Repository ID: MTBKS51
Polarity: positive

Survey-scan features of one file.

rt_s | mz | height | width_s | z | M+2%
1049 | 569.459 | 9.2e1 | 4 | - | -
1049 | 584.580 | 6.9e1 | 4 | - | -
1049 | 716.532 | 5.7e1 | 6 | - | -
1049 | 528.531 | 5.2e1 | 28 | - | -
1049 | 539.409 | 5.0e1 | 4 | - | -
1049 | 103.958 | 4.7e1 | 5 | - | -
1049 | 336.293 | 4.4e1 | 4 | - | -
1049 | 776.627 | 4.2e1 | 4 | - | -
1050 | 664.650 | 1.3e2 | 9 | - | -
1050 | 671.560 | 1.0e2 | 5 | - | -
1050 | 645.476 | 1.0e2 | 6 | - | -
1050 | 439.387 | 9.0e1 | 6 | - | -
1050 | 391.277 | 8.3e1 | 7 | - | -
1050 | 665.635 | 8.1e1 | 6 | - | -
1050 | 448.375 | 8.1e1 | 5 | - | -
1050 | 583.575 | 7.9e1 | 14 | - | -
1050 | 367.307 | 4.7e1 | 7 | - | -
1050 | 352.299 | 4.5e1 | 9 | - | -
1050 | 521.463 | 1.4e2 | 11 | - | -
1050 | 643.544 | 1.3e2 | 11 | - | -
1050 | 633.584 | 1.2e2 | 9 | - | -
1050 | 655.550 | 1.2e2 | 3 | - | -
1050 | 599.504 | 1.1e2 | 14 | - | -
1050 | 746.545 | 9.2e1 | 19 | - | -
1050 | 661.469 | 8.8e1 | 5 | - | -
1050 | 380.318 | 8.8e1 | 10 | - | -
1050 | 502.410 | 8.6e1 | 5 | - | -
1050 | 394.334 | 8.3e1 | 16 | - | -
1050 | 422.355 | 7.9e1 | 6 | - | -
1050 | 625.620 | 7.9e1 | 7 | - | -
1050 | 711.608 | 6.0e1 | 5 | - | -
1050 | 707.478 | 5.7e1 | 6 | - | -
1050 | 338.332 | 5.6e1 | 14 | - | -
1050 | 402.289 | 5.4e1 | 4 | - | -
1051 | 674.622 | 1.4e2 | 15 | - | -
1051 | 755.611 | 6.4e1 | 5 | - | -
1051 | 431.321 | 6.3e1 | 6 | - | -
1051 | 544.464 | 1.3e2 | 8 | - | -
1051 | 519.448 | 1.2e2 | 6 | - | -
1051 | 598.499 | 1.2e2 | 7 | - | -
1051 | 610.504 | 9.5e1 | 6 | - | -
1051 | 645.586 | 9.0e1 | 5 | - | -
1051 | 703.524 | 8.8e1 | 11 | - | -
1051 | 426.394 | 6.3e1 | 10 | - | -
1051 | 195.124 | 4.2e1 | 7 | - | -
1052 | 450.388 | 1.2e2 | 29 | - | -
1052 | 559.476 | 1.1e2 | 6 | - | -
1052 | 447.357 | 9.8e1 | 8 | - | -
1052 | 423.343 | 9.0e1 | 7 | - | -
1052 | 711.592 | 8.5e1 | 7 | - | -
1052 | 639.640 | 5.5e1 | 5 | - | -
1052 | 291.247 | 5.3e1 | 7 | - | -
1052 | 432.334 | 4.8e1 | 7 | - | -
1052 | 611.163 | 3.9e1 | 6 | - | -
1052 | 539.513 | 1.3e2 | 9 | - | -
1052 | 491.415 | 1.3e2 | 31 | - | -
1052 | 613.513 | 1.1e2 | 13 | - | -
1052 | 672.612 | 1.1e2 | 4 | - | -
1052 | 697.576 | 9.1e1 | 5 | - | -
1052 | 501.391 | 8.3e1 | 5 | - | -
1052 | 379.294 | 7.5e1 | 5 | - | -
1052 | 675.639 | 6.8e1 | 4 | - | -
1052 | 229.138 | 3.3e1 | 4 | - | -
1053 | 463.388 | 1.2e2 | 13 | - | -
1053 | 481.431 | 1.2e2 | 8 | - | -
1053 | 690.662 | 1.1e2 | 6 | - | -
1053 | 627.529 | 1.1e2 | 5 | - | -
1053 | 502.423 | 1.0e2 | 11 | - | -
1053 | 459.337 | 9.9e1 | 14 | - | -
1053 | 747.552 | 9.6e1 | 13 | - | -
1053 | 555.442 | 7.9e1 | 2 | - | -
1053 | 754.633 | 7.5e1 | 6 | - | -
1053 | 533.359 | 7.3e1 | 7 | - | -
1053 | 433.341 | 7.1e1 | 12 | - | -
1053 | 470.459 | 7.0e1 | 7 | - | -
1053 | 381.318 | 6.4e1 | 12 | - | -
1053 | 744.702 | 5.7e1 | 4 | - | -
1053 | 442.426 | 4.6e1 | 5 | - | -
1053 | 718.525 | 4.2e1 | 6 | - | -
1053 | 906.228 | 4.2e1 | 4 | - | -
1053 | 476.401 | 1.3e2 | 9 | - | -
1053 | 462.385 | 1.1e2 | 5 | - | -
1053 | 514.417 | 9.3e1 | 9 | - | -
1053 | 663.459 | 6.9e1 | 5 | - | -
1053 | 540.416 | 6.6e1 | 7 | - | -
1053 | 834.208 | 5.3e1 | 6 | - | -
1054 | 543.435 | 1.3e2 | 39 | - | -
1054 | 654.571 | 1.2e2 | 4 | - | -
1054 | 678.660 | 1.0e2 | 5 | - | -
1054 | 692.676 | 9.6e1 | 14 | - | -
1054 | 450.394 | 9.0e1 | 4 | - | -
1054 | 425.364 | 8.9e1 | 21 | - | -
1054 | 760.555 | 5.5e1 | 5 | - | -
1054 | 703.659 | 5.2e1 | 4 | - | -
1054 | 832.228 | 5.0e1 | 5 | - | -
1054 | 553.525 | 1.3e2 | 10 | - | -
1054 | 568.456 | 9.4e1 | 9 | - | -
1054 | 486.378 | 8.8e1 | 11 | - | -
1054 | 409.344 | 8.0e1 | 7 | - | -
1054 | 460.363 | 7.2e1 | 5 | - | -
